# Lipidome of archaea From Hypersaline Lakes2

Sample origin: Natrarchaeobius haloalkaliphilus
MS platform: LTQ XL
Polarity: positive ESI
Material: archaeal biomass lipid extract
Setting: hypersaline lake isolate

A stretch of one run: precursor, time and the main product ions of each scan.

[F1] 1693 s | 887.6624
177.2285;218
221.2397;454
265.2316;813
309.2064;999
311.2637;112
339.3585;350
341.3560;611
353.2245;648
355.4175;146
383.3664;388
384.8527;192
397.3716;484
399.4897;123
441.3346;517
485.3472;225
529.4265;317
547.4396;223
573.3514;175
579.6005;135
591.4448;138
605.4344;141
635.5095;882
636.4404;152
648.8238;123
693.5941;144
711.7048;136
755.6252;189
781.4460;125
797.5917;272
798.6457;159
799.5231;526
841.5954;408
842.4473;160
843.5817;603
844.6133;225
867.6863;171

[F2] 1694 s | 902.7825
221.1156;32
265.2239;47
309.2903;48
311.2562;12
339.2890;48
353.2653;52
383.3397;44
385.4286;29
397.3671;32
441.3366;25
485.3102;37
515.4075;10
529.4390;26
559.4450;13
573.3885;18
635.5348;70
636.6429;11
797.6815;26
798.7756;15
799.8469;12
841.5689;25
842.6538;10
843.6473;16
885.6146;999
886.6192;415
887.6265;603

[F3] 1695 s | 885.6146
221.1231;286
265.1684;760
295.3198;439
309.3085;571
337.3936;253
339.3631;620
353.3704;635
354.3572;126
355.4244;130
383.2206;814
397.2282;625
399.3527;155
441.3158;252
485.2631;391
515.4313;224
529.5311;146
533.6114;109
557.6362;170
559.5009;104
560.7220;105
573.3256;143
591.5220;175
603.7148;145
617.4661;185
621.4714;233
635.4685;999
636.5683;174
647.4339;120
665.5651;235
735.4390;235
753.5881;260
779.4136;176
797.6738;610
823.5768;123
841.6879;740
842.6015;173

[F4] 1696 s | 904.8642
221.2693;39
223.1890;12
265.1177;81
267.2471;21
309.2499;73
310.3448;17
339.3757;45
340.7146;16
341.3665;38
353.3915;67
383.3088;46
385.3243;55
397.4035;51
429.2440;14
441.3131;53
457.4591;12
485.4508;43
529.5031;28
547.5741;14
573.2897;25
605.6030;12
635.4633;93
636.4960;27
647.5433;14
649.5237;12
797.6926;17
799.5312;18
841.5530;21
843.7771;24
844.8328;11
869.3249;13
885.6838;973
886.7319;574
887.6933;999
888.6832;410
889.6849;66

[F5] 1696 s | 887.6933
219.1722;96
221.1491;352
265.2463;537
309.2621;284
311.3733;133
339.3383;422
341.3539;286
342.4023;118
353.2426;495
383.2957;329
385.4677;250
397.3621;351
398.3864;104
441.3871;420
471.4010;108
485.3514;195
515.2545;131
529.4263;220
547.3887;101
559.4918;124
577.5667;90
617.4844;123
621.6400;100
635.4603;999
636.5214;223
709.7632;163
711.5069;95
753.5358;166
779.7760;102
797.6880;293
798.6349;196
799.6884;253
841.7362;424
842.9287;199
843.6718;258
867.6509;132

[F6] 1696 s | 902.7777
221.2206;25
265.2912;52
309.2803;42
339.3424;52
341.3621;12
353.2570;53
383.3266;37
385.2857;12
397.3527;53
441.4860;36
485.3381;30
529.3191;22
559.4522;11
635.4490;56
636.4257;14
797.5887;20
799.6347;11
841.6476;21
885.6832;999
886.6738;375
887.6335;323

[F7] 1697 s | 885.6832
221.1888;507
223.2569;156
265.2942;363
293.3525;111
295.3431;223
309.2625;703
337.3749;147
339.3743;856
353.2700;485
383.2318;574
397.4117;468
425.4076;147
427.0805;114
441.3989;269
485.4037;375
486.4066;115
515.3035;181
529.3512;397
533.7147;111
547.4025;203
559.4527;129
573.5356;232
577.4890;280
603.4386;149
621.6482;117
635.5915;999
636.6386;200
647.4931;271
666.6303;181
691.6669;111
709.5461;117
753.6419;200
779.3223;150
797.6749;854
841.5438;345
842.4299;268

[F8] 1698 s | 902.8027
221.1164;23
265.2786;34
309.2957;43
339.3165;36
353.3436;49
383.3683;47
397.3614;36
441.3683;30
471.3557;11
485.4331;29
529.4688;26
559.3137;13
573.3664;15
621.5465;19
635.4700;45
636.4719;13
753.7359;11
797.5875;13
798.6793;11
841.5876;30
842.5637;11
885.7089;999
886.7028;396
887.6887;207

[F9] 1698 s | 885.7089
221.2753;432
265.1412;721
293.3066;196
295.3532;230
309.2372;701
311.3641;193
327.3094;117
353.3527;669
381.3562;197
383.2948;666
397.2639;574
425.5131;125
441.3265;396
471.3931;135
485.3260;249
529.4767;321
533.5428;176
547.4591;177
559.6013;182
573.5251;133
577.6417;212
591.4609;122
603.4332;261
621.4733;290
635.4219;999
636.5211;316
647.6129;179
665.5148;156
691.4830;156
753.7156;266
754.6988;144
779.6140;136
797.6326;739
798.6151;213
841.5662;741
842.6541;261

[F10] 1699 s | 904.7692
221.1626;35
223.2430;11
265.2377;42
309.2968;44
310.2431;12
311.2925;13
337.4131;10
339.2952;40
353.2975;48
385.4033;32
397.3323;30
398.4020;10
441.4211;43
485.3361;26
529.4838;30
559.5640;14
577.5460;10
635.5562;70
636.5369;32
647.3162;10
797.6226;25
799.7658;12
841.6783;19
867.5842;10
885.5698;999
886.5735;505
887.6429;514
888.7239;180
889.6777;12

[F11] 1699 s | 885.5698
219.2497;168
221.2764;223
295.2739;245
309.2142;375
311.1886;101
338.7166;75
339.4143;635
353.1955;629
354.2607;70
371.2220;75
383.4251;547
384.4141;126
397.4014;417
441.2903;380
471.4377;83
485.3904;285
515.4211;105
529.3934;296
533.6005;98
559.5425;141
573.5306;149
621.4778;208
622.5061;72
635.4673;999
636.5679;232
648.5731;80
665.5923;185
709.6506;72
753.5291;135
754.6813;110
779.4563;200
797.7061;438
798.7172;114
841.7720;357
842.5876;124
867.5917;94

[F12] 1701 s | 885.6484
221.2120;223
223.1634;120
265.2613;384
275.3240;128
310.3251;79
311.2783;91
339.3457;516
340.3496;82
353.2321;502
382.7323;127
383.4143;427
384.2690;106
397.2583;457
399.3823;87
441.3960;203
485.4454;294
515.5034;150
529.4730;241
533.5222;165
559.5666;118
573.4133;193
577.4949;104
603.5339;100
621.5880;170
635.5420;999
636.4844;161
665.6218;116
709.6511;79
753.4780;230
754.5565;91
779.6536;94
797.6498;581
798.6690;279
841.6938;604
842.6329;98
867.8032;90

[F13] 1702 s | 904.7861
221.1726;28
265.1780;34
309.1574;39
339.3273;35
353.3914;29
383.4092;38
384.4556;11
397.3854;50
441.3561;27
485.5076;20
529.4854;20
573.4135;16
603.3596;11
635.5917;48
636.5460;16
797.7326;17
841.6022;26
885.6253;999
886.6257;492
887.6636;289
888.6754;95

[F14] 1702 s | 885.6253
177.0990;130
219.2404;102
221.2157;327
265.2287;487
275.2025;96
295.2838;247
309.1920;476
310.2261;112
337.3225;331
339.3439;555
353.3941;379
371.1752;109
383.3380;393
397.4113;464
399.4277;107
425.4332;101
441.2614;339
471.0342;99
485.3959;227
515.5585;141
529.4737;144
533.5059;203
559.5895;127
573.4528;169
577.6027;227
621.7700;169
635.4828;999
636.3808;130
665.6066;109
709.5485;155
735.7988;134
753.5737;236
797.4873;661
798.6772;232
841.6987;420
842.6920;169

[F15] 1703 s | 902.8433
221.1465;20
265.2244;38
309.2468;36
339.3134;34
353.3893;48
383.2994;41
397.3513;33
441.3593;27
485.3844;16
621.5917;11
635.4053;56
636.5029;19
647.2576;11
797.7574;20
798.6302;11
841.6696;23
842.6669;13
885.7029;999
886.6426;447
887.6835;116

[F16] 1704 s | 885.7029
177.2162;102
221.1841;436
223.2692;105
265.2607;547
309.3084;557
311.1928;121
339.1842;704
340.4170;119
353.1928;520
383.3340;812
397.4052;423
399.2676;117
426.9736;142
441.3808;290
471.4601;149
485.4037;255
515.4791;171
529.4765;224
533.5052;99
547.4009;134
559.5793;127
573.5206;196
603.4517;146
617.3776;118
621.5515;141
635.4699;999
636.4978;101
647.4770;175
665.7517;260
691.3839;139
709.4462;111
753.4970;179
797.6367;546
798.6970;217
841.6655;398
842.7327;177

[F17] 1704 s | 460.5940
273.9192;20
317.9999;13
326.7662;27
363.4370;13
380.3126;999
381.3366;59
443.1205;18
444.2111;19
452.1092;881
453.0472;122

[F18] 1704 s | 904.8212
221.2666;36
265.2374;35
295.3417;12
309.2751;42
339.3179;42
353.2813;31
383.2863;38
384.3929;12
385.4307;11
397.3837;33
441.3461;35
485.3133;20
529.4193;25
635.5443;57
636.4232;14
691.4759;10
797.6657;21
841.7026;20
867.8054;11
885.6204;999
886.6264;472
887.7050;233
888.7530;70

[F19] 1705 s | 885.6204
221.2087;260
223.2554;112
265.3245;597
267.2672;129
295.3374;163
309.1721;346
327.3970;104
339.2695;682
340.4188;118
353.2982;527
354.3173;124
383.2795;584
397.3952;364
425.4643;122
441.3500;284
459.2284;93
471.4512;109
485.5204;318
515.7881;175
529.3976;192
547.4841;199
559.4654;215
573.5847;105
577.4373;254
603.2346;89
617.4098;118
635.4642;999
665.6841;153
709.5544;183
753.6496;162
779.3808;114
797.7369;549
798.7592;200
841.6893;662
842.5926;149
867.3802;143

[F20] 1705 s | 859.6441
177.2016;391
219.1629;109
221.2055;433
249.2403;101
265.1678;629
269.3321;117
309.2172;561
310.2575;120
353.3419;527
357.2698;943
358.3610;256
397.3982;410
399.3443;123
401.0908;157
441.3745;224
463.6551;113
485.2954;286
529.4186;341
547.3963;165
551.4282;144
573.6679;158
577.3930;198
595.6666;199
617.5082;179
635.4697;999
636.6136;267
639.5523;232
665.7028;124
683.6901;300
727.6791;380
753.4462;205
771.5328;630
772.5999;298
815.7017;707
816.7770;197
841.5224;212

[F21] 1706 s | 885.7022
177.2043;187
221.2391;426
223.1719;158
265.1902;353
267.1756;132
283.3467;163
309.2892;494
327.3913;135
337.2544;231
339.3626;750
340.3230;161
353.3156;611
383.4343;594
384.2612;151
397.4406;388
441.2952;339
485.3734;407
515.5193;175
529.4830;306
547.4467;214
573.3962;180
577.5042;189
591.5572;218
617.2646;143
621.7355;200
622.5662;126
635.4964;999
636.3812;140
647.4359;128
665.5936;294
691.6017;154
709.5345;155
753.5056;243
797.5809;479
841.6020;501
842.5220;202

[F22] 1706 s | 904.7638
221.1349;35
265.2234;34
309.2624;49
339.2636;38
353.2094;33
383.3519;34
384.4220;11
397.3683;41
441.3833;31
485.2771;20
529.3365;13
617.4067;12
635.4904;46
636.5411;19
797.6242;24
841.6142;20
842.6083;12
885.6182;999
886.6408;450
887.6540;207
888.6389;48

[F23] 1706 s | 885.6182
221.2055;376
223.1976;105
265.2538;469
309.1823;486
337.2954;94
339.3511;594
340.4209;125
353.3150;442
371.3797;122
381.3220;96
383.3747;597
384.3538;116
397.3946;409
415.3729;107
427.4137;104
441.2183;315
442.5225;97
485.4092;197
529.4184;136
559.6511;109
573.4113;250
577.6490;200
603.7639;105
617.4562;127
621.7084;173
635.4841;999
636.4584;312
647.3043;156
665.6682;133
735.3391;205
753.6466;241
779.5417;109
797.6204;461
798.5764;98
841.5688;645
842.6094;237

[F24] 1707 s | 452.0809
155.0555;10
177.1918;60
185.8157;21
199.1603;48
207.7841;67
221.1153;210
221.7572;36
243.2004;41
252.2371;17
265.2278;132
274.2806;28
296.3488;13
309.1801;54
309.9744;14
318.3466;999
319.3652;26
325.8617;10
326.8887;395
328.0782;11
339.3301;18
353.1508;23
354.6987;22
383.3754;22
397.3504;11
398.7257;18
399.3921;18
415.3170;17
429.9806;13
432.2694;34
443.3480;147
444.0856;68

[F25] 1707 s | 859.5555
221.2635;270
265.2805;509
269.2123;135
309.1682;372
313.2777;556
353.2859;593
357.2522;847
358.3353;146
397.3457;267
401.0418;129
441.2224;341
443.3195;95
485.3783;296
507.5973;95
529.5048;233
530.5656;82
547.4042;85
551.7420;139
573.5839;154
577.3076;126
591.3668;73
595.8956;100
621.6423;65
635.4594;999
636.5604;113
639.5346;258
665.4631;176
683.6169;99
709.2185;125
727.5219;159
753.4929;72
771.5164;397
772.3825;148
815.6913;612
816.6086;126
841.2082;134

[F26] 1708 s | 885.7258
177.0841;129
221.1620;294
265.1803;654
267.2299;161
309.2238;738
310.2265;142
339.2766;889
353.3561;633
381.4296;114
383.2610;799
397.3033;523
399.2497;133
425.4872;130
427.3415;125
441.3367;369
471.3032;128
485.4190;409
529.4130;450
559.4233;247
573.4751;161
577.5140;205
617.4282;164
635.5174;999
647.2665;205
665.6104;233
709.6794;257
710.4005;110
735.4616;133
753.5505;250
779.3625;120
780.6730;115
797.6705;615
798.5342;110
841.6177;538
842.7155;261
867.7454;119

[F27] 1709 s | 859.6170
177.2301;280
205.2397;108
219.1529;144
221.1708;678
265.3192;691
309.2769;635
311.3448;161
313.2961;744
353.3005;568
354.3608;112
357.3010;999
397.4200;712
441.3951;424
463.3686;133
485.3571;385
507.5732;196
529.4525;286
530.6155;104
547.4090;138
551.5558;221
573.3208;229
576.9648;135
577.5822;115
595.6263;121
635.5779;821
636.5632;153
639.5569;272
683.6333;253
727.4979;332
753.8557;109
771.4835;663
772.5659;181
815.5264;593
816.6335;146
839.7189;117
841.6080;156

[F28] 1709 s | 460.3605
229.8376;22
273.8628;44
317.6648;15
327.0840;61
363.3547;22
380.3069;949
381.3529;18
443.2142;40
443.9422;15
451.8939;999

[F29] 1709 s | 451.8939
111.1343;38
125.1626;26
133.1788;37
155.1582;15
177.2166;61
221.2585;195
229.7689;221
243.1303;52
243.7374;10
251.7642;37
265.0679;124
265.8402;19
273.7129;132
287.3260;18
309.1458;42
317.1951;17
318.3816;999
326.8787;460
353.2680;29
354.7600;38
376.7785;13
383.3524;29
397.2419;12
415.3747;40
432.3751;29
443.5399;190

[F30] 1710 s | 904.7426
221.1639;19
265.2234;34
309.2664;32
339.3320;40
353.3762;31
383.3182;36
397.3008;34
441.4226;23
485.3297;22
529.4043;13
573.4498;13
635.5244;47
636.5588;14
753.7913;11
797.6927;14
841.6370;27
885.6064;999
886.6905;468
887.6749;200
888.6888;52
